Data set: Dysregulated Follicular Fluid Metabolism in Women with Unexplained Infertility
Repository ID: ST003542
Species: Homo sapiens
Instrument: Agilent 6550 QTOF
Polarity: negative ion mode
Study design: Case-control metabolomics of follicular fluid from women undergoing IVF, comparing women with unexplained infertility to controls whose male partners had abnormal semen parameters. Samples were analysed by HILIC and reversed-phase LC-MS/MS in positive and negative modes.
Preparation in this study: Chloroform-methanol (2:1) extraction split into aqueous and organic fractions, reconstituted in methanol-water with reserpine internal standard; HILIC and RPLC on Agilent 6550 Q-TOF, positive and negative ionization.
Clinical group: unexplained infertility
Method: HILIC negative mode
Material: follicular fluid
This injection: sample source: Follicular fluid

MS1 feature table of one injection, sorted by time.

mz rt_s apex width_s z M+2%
686.0316 343 9.2e2 18 - -
416.9957 343 9.0e2 14 - -
279.0282 343 7.8e2 14 - -
373.8970 344 1.1e3 8 - -
575.0049 344 9.4e2 8 - -
692.0250 344 8.3e2 34 - -
611.0168 345 1.1e3 10 - -
309.1672 345 1.0e3 8 - -
591.0197 345 1.0e3 24 - -
235.9883 345 9.9e2 19 - -
615.0163 346 1.1e3 32 - -
137.0276 346 1.1e3 26 - -
798.0332 346 1.1e3 38 - -
699.0205 346 1.1e3 48 - -
681.0272 346 9.8e2 51 - -
321.0575 346 9.6e2 13 - -
242.9846 346 9.3e2 10 - -
758.0312 346 8.7e2 20 - -
734.0351 346 8.3e2 16 - -
493.0155 346 8.2e2 11 - -
561.0170 346 7.6e2 11 - -
902.0377 349 9.6e2 13 - -
573.0105 349 8.4e2 16 - -
973.0347 350 1.3e3 16 - -
956.0446 350 1.2e3 21 - -
807.0234 350 1.1e3 17 - -
669.0278 350 1.1e3 17 - -
297.0201 350 1.1e3 26 - -
910.0467 350 1.0e3 37 - -
794.0330 350 9.8e2 48 - -
198.8044 350 9.5e2 18 - -
595.0122 350 9.1e2 19 - -
683.0180 351 1.1e3 6 - -
498.3052 351 9.8e2 37 - -
639.0207 351 9.7e2 36 - -
377.0024 351 9.5e2 18 - -
399.0070 351 9.1e2 29 - -
730.0312 351 9.0e2 29 - -
836.0433 351 9.0e2 11 - -
628.0238 351 7.5e2 9 - -
412.2999 352 1.2e3 6 - -
601.3151 352 1.1e3 11 - -
780.0293 352 9.2e2 34 - -
196.8076 352 8.7e2 12 - -
437.0102 352 7.1e2 14 - -
372.0357 355 1.5e3 41 - -
935.0427 355 1.4e3 34 - -
899.0425 355 1.2e3 11 - -
347.0806 355 1.1e3 7 - -
621.0209 355 1.0e3 29 - -
431.0065 355 9.3e2 40 - -
746.0268 355 9.2e2 23 - -
754.0342 355 9.2e2 18 - -
581.0202 355 9.1e2 8 - -
900.0340 355 8.9e2 18 - -
174.9518 355 7.7e2 13 - -
839.0328 357 1.4e3 38 - -
837.0325 357 1.4e3 34 - -
800.0319 357 1.1e3 30 - -
701.0205 357 1.1e3 31 - -
549.0111 357 1.0e3 17 - -
627.0205 357 9.8e2 44 - -
575.0169 357 9.4e2 16 - -
860.0336 357 9.1e2 8 - -
137.0316 357 7.1e2 11 - -
216.9856 357 7.0e2 14 - -
975.0488 360 1.3e3 38 1 -
952.0467 360 1.2e3 43 - -
235.9888 360 1.1e3 14 - -
854.0310 360 1.1e3 42 - -
708.0239 360 9.1e2 25 - -
635.0298 360 9.0e2 34 - -
611.0160 360 8.3e2 21 - -
499.0108 360 7.9e2 15 - -
801.0329 361 1.3e3 25 - -
888.0365 361 1.3e3 42 - -
829.0323 361 1.2e3 38 - -
230.9854 361 1.2e3 19 - -
847.0390 361 1.2e3 7 - -
836.0311 361 1.1e3 21 - -
599.0204 361 9.5e2 23 - -
716.0285 361 9.5e2 21 - -
747.0327 361 9.4e2 16 - -
632.3477 361 9.3e2 16 - -
366.9975 361 8.1e2 19 - -
473.0125 361 7.7e2 11 - -
537.0107 361 7.4e2 14 - -
967.0444 362 1.5e3 52 - -
799.0318 362 1.3e3 37 - -
934.0450 362 1.1e3 41 - -
753.0244 362 1.1e3 39 - -
747.0256 362 1.0e3 29 - -
683.0266 362 9.9e2 29 - -
770.0381 362 9.3e2 22 - -
609.0225 362 9.0e2 21 - -
455.0104 362 8.0e2 14 - -
137.0224 363 1.5e3 45 - -
246.0039 363 1.4e3 33 - -
797.0289 363 1.3e3 53 - -
891.0398 363 1.3e3 42 - -
972.0550 363 1.2e3 32 - -
902.0450 363 1.1e3 33 - -
225.0013 363 1.0e3 48 - -
784.0279 363 9.9e2 22 - -
786.0295 363 9.8e2 42 - -
806.0332 363 9.7e2 27 - -
710.0313 363 9.4e2 26 - -
706.0265 363 8.9e2 16 - -
698.0286 363 8.4e2 24 - -
316.9965 363 8.1e2 27 - -
577.0144 363 8.1e2 21 - -
297.0126 363 7.7e2 14 - -
672.0274 363 7.7e2 7 - -
676.0239 363 7.6e2 15 - -
170.9870 364 1.5e3 50 - -
330.0350 364 1.4e3 27 - -
925.0383 364 1.3e3 55 - -
817.0394 364 1.3e3 12 - -
493.0931 364 1.3e3 22 - -
940.0471 364 1.3e3 35 - -
954.0493 364 1.3e3 41 - -
779.0267 364 1.2e3 32 - -
904.0345 364 1.2e3 14 - -
209.0052 364 1.1e3 44 - -
721.0279 364 1.1e3 21 - -
810.0240 364 1.1e3 7 - -
719.0146 364 1.1e3 13 - -
854.0439 364 1.1e3 36 - -
946.0440 364 1.1e3 61 - -
670.0280 364 1.0e3 11 - -
284.9961 364 9.5e2 40 - -
655.0249 364 8.5e2 11 - -
573.0177 364 7.4e2 15 - -
973.0501 366 1.6e3 35 - -
959.0386 366 1.5e3 40 1 -
933.0461 366 1.5e3 23 - -
889.0429 366 1.4e3 15 - -
977.0482 366 1.3e3 27 - -
827.0302 366 1.3e3 34 - -
893.0376 366 1.3e3 29 - -
863.0374 366 1.3e3 41 - -
930.0406 366 1.3e3 28 - -
831.0364 366 1.2e3 34 - -
860.0419 366 1.2e3 20 - -
992.0547 366 1.1e3 23 - -
996.0480 366 1.1e3 56 - -
163.0003 366 1.1e3 91 - -
920.0416 366 1.1e3 36 - -
220.9862 366 1.1e3 16 - -
790.0337 366 1.0e3 40 - -
826.0312 366 1.0e3 34 - -
643.0172 366 1.0e3 33 - -
778.0342 366 9.3e2 14 - -
334.9950 366 9.0e2 29 - -
487.1089 366 8.8e2 9 - -
327.0073 366 8.4e2 27 - -
368.0263 366 8.2e2 13 - -
325.0075 366 8.0e2 16 - -
593.0208 366 7.9e2 17 - -
230.0308 366 7.0e2 17 - -
944.0535 368 1.3e3 28 - -
958.0523 368 1.2e3 22 - -
125.8964 368 1.2e3 199 - -
922.0443 368 1.2e3 21 - -
811.0304 368 1.1e3 24 - -
160.0073 368 1.1e3 15 - -
756.0345 368 1.1e3 31 - -
722.0330 368 1.0e3 18 - -
154.9922 368 1.0e3 23 - -
802.0432 368 9.6e2 16 - -
758.0371 368 9.6e2 15 - -
202.9931 368 8.5e2 34 - -
547.0132 368 8.5e2 10 - -
583.0176 368 8.5e2 27 - -
752.0427 368 8.0e2 21 - -
963.0463 371 1.4e3 43 - -
187.0212 371 1.3e3 57 - -
900.0446 371 1.2e3 24 - -
914.0451 371 1.2e3 24 - -
807.0328 371 1.1e3 24 - -
842.0382 371 1.1e3 56 - -
271.0524 371 1.1e3 41 - -
220.9826 371 1.0e3 43 - -
856.0422 371 1.0e3 13 - -
667.0232 371 1.0e3 15 - -
712.0235 371 9.0e2 21 - -
760.0221 371 8.6e2 15 - -
734.0332 371 8.2e2 18 - -
776.0379 371 8.0e2 18 - -
761.0291 373 1.3e3 15 - -
821.0269 373 1.3e3 25 - -
850.0397 373 1.2e3 39 - -
894.0425 373 1.2e3 64 - -
956.0491 373 1.1e3 22 - -
293.0441 373 1.0e3 41 - -
772.0293 373 1.0e3 41 - -
187.0371 373 9.6e2 9 - -
764.0329 373 9.4e2 29 - -
848.0463 373 9.0e2 9 - -
740.0345 373 8.9e2 10 - -
194.9915 373 8.1e2 57 - -
720.0269 373 8.0e2 12 - -
323.0099 373 7.9e2 23 - -
675.0204 373 7.8e2 18 - -
963.0369 375 1.5e3 29 - -
813.0243 375 1.2e3 44 - -
703.0290 375 1.1e3 29 - -
766.0353 375 1.1e3 21 - -
723.0357 375 1.1e3 16 - -
810.0377 375 1.1e3 10 - -
763.0201 375 1.1e3 11 - -
221.0620 375 1.1e3 61 - -
768.0280 375 1.0e3 40 - -
707.0177 375 9.6e2 18 - -
834.0410 375 9.3e2 24 - -
751.0232 375 9.2e2 20 - -
181.0096 375 8.5e2 55 - -
750.0391 375 8.5e2 15 - -
299.0077 375 8.1e2 15 - -
305.0256 378 1.5e3 108 - -
957.0462 378 1.5e3 13 - -
819.0317 378 1.2e3 43 - -
882.0445 378 1.1e3 28 - -
838.0392 378 1.0e3 21 - -
787.0241 379 1.0e3 8 - -
130.0478 379 9.3e2 79 - -
191.0144 379 7.1e2 104 - -
402.1390 381 1.5e3 11 - -
390.1230 381 1.4e3 11 - -
263.1028 381 1.3e3 11 - -
502.2032 381 1.2e3 18 - -
473.1747 381 1.2e3 17 - -
377.1799 381 1.1e3 10 - -
245.0924 381 9.8e2 13 - -
669.0233 381 9.5e2 24 - -
337.9214 381 7.8e2 27 - -
187.9379 383 1.4e3 87 - -
354.1423 383 1.3e3 147 - -
217.0283 383 1.1e3 226 - -
334.1392 383 9.5e2 23 - -
530.1994 383 8.7e2 50 - -
461.1581 383 8.6e2 12 - -
630.3458 386 1.3e3 28 - -
602.3139 386 1.2e3 81 - -
321.0592 386 1.1e3 68 - -
410.0761 386 9.8e2 34 - -
203.0158 386 8.5e2 33 - -
470.2737 386 8.4e2 53 - -
573.2818 386 6.8e2 24 - -
472.2742 389 1.1e3 36 - -
163.0199 389 9.5e2 144 - -
500.3050 389 9.0e2 49 - -
335.9236 389 8.8e2 188 - -
498.3052 389 8.2e2 40 - -
512.1182 389 8.0e2 50 - -
381.0963 389 7.9e2 44 - -
283.0388 389 7.4e2 31 - -
951.0230 389 6.6e2 56 - -
491.2599 389 5.5e2 20 - -
235.9879 393 1.5e3 52 - -
377.0110 393 1.3e3 54 - -
352.0705 393 1.2e3 44 - -
601.3136 393 1.1e3 77 - -
171.8273 393 9.5e2 159 - -
279.0673 393 8.3e2 91 - -
473.2748 393 8.0e2 179 - -
229.0303 393 5.3e2 26 - -
135.8915 396 1.5e3 191 - -
138.0167 396 1.5e3 231 - -
492.0957 396 1.4e3 50 - -
238.0463 396 1.4e3 192 - -
253.0176 396 1.2e3 27 - -
499.1224 396 1.1e3 68 - -
157.8596 396 7.7e2 50 - -
400.9998 396 7.7e2 20 - -
361.0951 396 6.1e2 13 - -
827.0148 396 5.5e2 19 - -
403.1723 396 5.5e2 21 - -
961.0221 396 5.4e2 23 - -
877.0174 396 5.0e2 54 - -
138.9844 399 1.3e3 34 - -
118.0269 399 1.2e3 75 - -
188.0524 399 1.1e3 193 - -
231.9270 399 1.1e3 164 - -
525.1385 399 8.7e2 77 - -
474.2091 399 8.3e2 26 - -
705.1611 399 6.9e2 31 - -
420.2222 399 6.0e2 23 - -
473.0676 399 5.8e2 14 - -
889.0266 399 5.6e2 14 - -
195.9955 399 5.4e2 17 - -
755.1297 399 4.8e2 31 - -
807.0349 399 4.6e2 19 - -
109.0266 402 1.4e3 178 - -
132.8967 402 9.7e2 85 - -
354.0678 402 7.6e2 49 - -
309.0069 402 7.5e2 56 - -
232.0594 402 7.1e2 31 - -
275.0463 402 6.6e2 21 - -
376.0148 402 6.4e2 54 - -
841.0183 402 6.2e2 21 - -
419.0674 402 6.1e2 23 - -
955.0369 402 5.6e2 34 - -
931.0313 402 5.6e2 21 - -
643.2336 402 5.3e2 51 - -
927.0250 402 5.1e2 38 - -
549.3191 405 9.7e2 173 - -
545.2467 405 7.6e2 32 - -
616.2821 405 7.1e2 23 - -
412.0716 405 6.8e2 20 - -
871.0203 405 6.0e2 40 - -
252.0141 405 5.7e2 22 - -
897.0248 405 5.3e2 25 - -
389.0728 405 5.0e2 18 - -
835.0130 405 4.7e2 16 - -
124.0127 406 8.7e2 91 - -
661.3189 406 7.9e2 254 - -
108.0426 406 7.4e2 167 - -
433.0563 406 7.3e2 22 - -
255.0469 406 6.7e2 38 - -
405.0257 406 6.2e2 38 - -
941.0245 406 6.2e2 40 - -
837.0200 406 5.9e2 38 - -
343.0245 406 5.9e2 16 - -
915.0245 406 5.6e2 38 - -
811.0230 406 4.3e2 22 - -
327.0218 409 1.2e3 47 - -
577.3490 409 1.1e3 163 - -
461.1598 409 7.4e2 19 - -
180.0265 409 7.2e2 104 - -
149.9914 409 6.9e2 99 - -
471.2127 409 5.8e2 19 - -
787.0139 409 5.6e2 19 - -
829.0298 409 5.5e2 18 - -
795.0029 409 5.1e2 31 - -
987.0368 409 5.1e2 38 - -
589.0688 409 4.9e2 28 - -
945.0170 409 4.9e2 22 - -
169.8302 412 1.5e3 196 - -
423.0872 412 8.8e2 47 - -
997.0417 412 4.9e2 34 - -
171.0151 415 1.5e3 267 - -
425.1233 415 7.4e2 51 - -
399.9988 415 5.3e2 34 - -
723.0132 415 4.7e2 25 - -
177.0182 417 9.3e2 42 - -
412.1082 417 8.8e2 37 - -
236.1010 417 6.6e2 99 - -
381.2263 417 5.8e2 120 - -
279.0331 417 5.1e2 28 - -
807.0044 417 4.4e2 21 - -
617.0532 421 8.1e2 57 - -
387.0955 421 7.6e2 65 - -
337.9204 421 5.6e2 36 - -
929.0347 421 5.4e2 25 - -
935.0265 421 5.4e2 21 - -
895.0234 421 5.4e2 38 - -
769.0105 421 5.1e2 27 - -
795.0187 421 4.8e2 31 - -
376.0935 421 4.8e2 21 - -
855.0305 421 4.6e2 32 - -
400.9953 424 1.1e3 89 - -
291.0295 424 7.3e2 47 - -
113.0107 424 6.7e2 34 - -
135.0224 424 6.1e2 19 - -
953.0541 424 5.3e2 15 - -
419.1189 424 5.2e2 25 - -
344.0341 427 9.8e2 77 - -
331.0656 427 8.2e2 34 - -
410.0730 427 6.9e2 15 - -
975.0238 427 5.9e2 59 - -
333.1035 427 5.7e2 16 - -
137.8890 427 5.7e2 37 - -
907.0222 427 5.4e2 40 - -
999.0289 427 5.3e2 16 - -
420.0869 427 5.2e2 19 - -
268.0798 427 4.9e2 25 - -
759.0270 427 4.9e2 19 - -
479.0508 427 4.8e2 25 - -
193.0457 431 9.6e2 25 - -
273.0334 431 8.3e2 35 - -
267.1404 431 7.7e2 199 - -
252.0106 431 7.5e2 23 - -
255.2277 431 7.0e2 245 - -
283.2587 431 6.8e2 108 - -
859.0185 431 5.8e2 19 - -
757.0104 431 5.7e2 19 - -
767.0264 431 4.3e2 19 - -
227.0984 433 1.1e3 41 - -
499.2352 433 1.0e3 174 - -
600.5230 433 9.4e2 159 - -
634.0624 433 9.0e2 163 - -
731.0116 433 7.1e2 36 - -
421.1488 433 5.6e2 21 - -
637.0653 433 5.4e2 37 - -
895.0403 433 4.8e2 25 - -
250.0703 436 8.5e2 81 - -
316.0548 436 8.0e2 45 - -
865.0229 436 5.5e2 42 - -
161.0405 436 4.9e2 19 - -
